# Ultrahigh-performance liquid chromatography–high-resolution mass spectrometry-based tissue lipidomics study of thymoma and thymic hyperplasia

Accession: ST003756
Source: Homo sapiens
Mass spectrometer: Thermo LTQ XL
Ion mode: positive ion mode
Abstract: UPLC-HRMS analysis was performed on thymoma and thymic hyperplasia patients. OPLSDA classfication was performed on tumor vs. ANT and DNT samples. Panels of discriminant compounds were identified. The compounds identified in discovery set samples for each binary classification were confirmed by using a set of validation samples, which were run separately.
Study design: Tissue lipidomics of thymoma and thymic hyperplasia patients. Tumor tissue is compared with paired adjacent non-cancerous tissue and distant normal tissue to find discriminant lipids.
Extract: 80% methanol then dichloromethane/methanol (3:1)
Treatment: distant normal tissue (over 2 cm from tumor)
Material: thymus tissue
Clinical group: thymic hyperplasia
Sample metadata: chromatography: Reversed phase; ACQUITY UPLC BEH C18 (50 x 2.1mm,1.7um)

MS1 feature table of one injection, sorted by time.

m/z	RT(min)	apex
901.926	16.71	7.7e3
221.411	16.71	6.9e3
198.706	16.71	6.6e3
899.984	16.71	6.5e3
196.893	16.71	6.2e3
555.025	16.71	3.8e3
919.710	16.72	3.8e4
218.195	16.72	2.0e4
198.698	16.72	1.7e4
900.889	16.72	1.4e4
794.783	16.72	1.2e4
939.808	16.72	1.1e4
855.745	16.72	9.3e3
856.744	16.72	8.4e3
231.707	16.72	6.3e3
898.525	16.72	5.8e3
103.204	16.74	4.0e4
898.699	16.74	3.8e4
872.852	16.74	3.4e4
872.691	16.74	3.0e4
196.814	16.74	2.6e4
273.493	16.74	1.9e4
100.313	16.74	1.7e4
872.864	16.74	1.6e4
881.759	16.74	1.3e4
429.173	16.74	1.1e4
926.723	16.74	1.1e4
926.897	16.74	1.0e4
957.864	16.74	9.9e3
950.793	16.74	9.4e3
965.631	16.74	7.3e3
916.792	16.74	6.6e3
241.410	16.74	6.2e3
196.733	16.74	6.0e3
194.060	16.74	4.2e3
863.745	16.74	4.0e3
903.736	16.75	6.6e4
877.723	16.75	5.4e4
893.697	16.75	1.8e4
784.727	16.75	1.5e4
102.757	16.75	9.9e3
879.730	16.75	9.5e3
942.809	16.75	8.5e3
851.779	16.75	7.6e3
956.864	16.75	7.5e3
315.312	16.75	6.9e3
820.706	16.75	4.9e3
198.712	16.75	4.3e3
825.691	16.77	7.8e3
302.305	16.77	6.5e3
799.678	16.77	5.1e3
236.113	16.77	5.0e3
218.138	16.78	6.4e3
171.185	16.78	5.3e3
734.737	16.78	5.0e3
158.117	16.78	4.5e3
752.708	16.78	4.2e3
976.830	16.80	7.0e3
836.748	16.80	6.0e3
778.725	16.80	3.7e3
950.814	16.81	5.7e4
137.045	16.81	4.6e3
167.154	16.81	3.8e3
978.845	16.83	1.9e4
158.964	16.83	5.8e3
912.797	16.85	2.2e4
940.829	16.85	1.7e4
130.158	16.85	1.6e4
813.694	16.85	4.4e3
416.372	16.85	4.0e3
865.723	16.85	3.6e3
436.341	16.86	6.1e4
891.739	16.86	4.3e3
117.146	16.86	3.8e3
839.707	16.88	6.7e3
852.801	16.88	6.2e3
516.424	16.88	5.2e3
598.575	16.88	3.7e3
100.202	16.91	6.5e4
709.512	16.91	4.1e3
836.751	16.93	6.3e3
874.697	16.96	2.6e4
877.823	16.96	1.8e4
874.907	16.96	1.4e4
900.664	16.96	1.1e4
900.584	16.96	7.6e3
928.894	16.96	7.6e3
874.577	16.96	7.4e3
901.756	16.98	3.6e4
196.817	16.98	2.9e4
283.741	16.98	2.3e4
895.713	16.98	1.7e4
901.861	16.98	1.6e4
823.778	16.98	1.1e4
901.063	16.98	7.7e3
900.595	16.98	6.7e3
901.096	16.98	6.6e3
221.915	16.98	6.4e3
232.210	16.98	5.9e3
857.771	16.98	4.2e3
879.738	16.99	6.9e4
905.752	16.99	5.9e4
103.428	16.99	2.2e4
921.726	16.99	2.2e4
198.697	16.99	2.2e4
218.699	16.99	2.2e4
225.203	16.99	2.0e4
904.797	16.99	1.9e4
875.846	16.99	1.7e4
225.453	16.99	1.3e4
218.950	16.99	1.2e4
901.671	16.99	1.1e4
941.823	16.99	1.0e4
225.705	16.99	1.0e4
360.361	16.99	7.6e3
175.163	16.99	7.4e3
121.119	16.99	6.9e3
952.810	16.99	6.8e3
487.037	16.99	6.0e3
212.195	16.99	5.6e3
524.408	16.99	5.4e3
601.482	16.99	5.2e3
602.474	16.99	5.1e3
901.836	17.01	4.6e4
875.821	17.01	3.9e4
904.842	17.01	2.3e4
273.493	17.01	2.0e4
198.693	17.01	2.0e4
794.765	17.01	1.2e4
849.735	17.01	9.6e3
984.894	17.01	7.9e3
198.689	17.01	7.4e3
1142.280	17.01	5.2e3
901.074	17.01	4.4e3
602.487	17.01	4.2e3
839.742	17.01	4.0e3
196.813	17.02	2.7e4
874.721	17.02	2.2e4
848.800	17.02	2.1e4
928.865	17.02	1.6e4
853.723	17.02	1.5e4
100.537	17.02	1.5e4
901.039	17.02	1.1e4
198.696	17.02	1.0e4
618.006	17.02	9.0e3
958.880	17.02	8.5e3
198.706	17.02	6.0e3
196.733	17.02	5.4e3
945.828	17.02	4.7e3
856.772	17.02	4.4e3
878.806	17.04	6.7e4
852.791	17.04	2.0e4
902.744	17.04	1.3e4
918.809	17.04	5.8e3
883.775	17.04	5.1e3
827.709	17.05	6.5e3
869.700	17.05	4.2e3
103.094	17.05	4.1e3
793.708	17.05	3.8e3
185.164	17.08	4.6e3
116.143	17.10	5.4e4
952.829	17.10	2.2e4
464.371	17.10	4.6e3
352.247	17.10	4.6e3
914.813	17.12	2.9e4
980.861	17.12	1.0e4
942.844	17.13	1.7e4
841.722	17.13	4.7e3
867.738	17.15	4.9e3
139.122	17.17	1.2e4
852.834	17.17	5.6e3
852.770	17.17	5.4e3
829.723	17.19	1.2e4
880.832	17.19	1.2e4
121.119	17.19	6.8e3
113.070	17.19	3.6e3
806.757	17.22	4.2e3
876.839	17.24	2.5e4
903.793	17.24	2.3e4
958.872	17.24	2.0e4
902.877	17.24	1.5e4
930.801	17.24	8.7e3
876.895	17.24	6.6e3
986.908	17.24	6.0e3
904.731	17.24	5.2e3
946.839	17.24	3.8e3
198.685	17.24	3.6e3
881.754	17.25	4.1e4
907.768	17.25	3.9e4
100.761	17.25	1.3e4
198.693	17.25	8.0e3
429.162	17.25	6.3e3
526.291	17.25	4.6e3
219.454	17.25	4.4e3
103.540	17.27	7.1e4
103.652	17.27	1.7e4
196.814	17.27	1.6e4
877.853	17.27	1.5e4
225.707	17.27	9.6e3
219.203	17.27	9.5e3
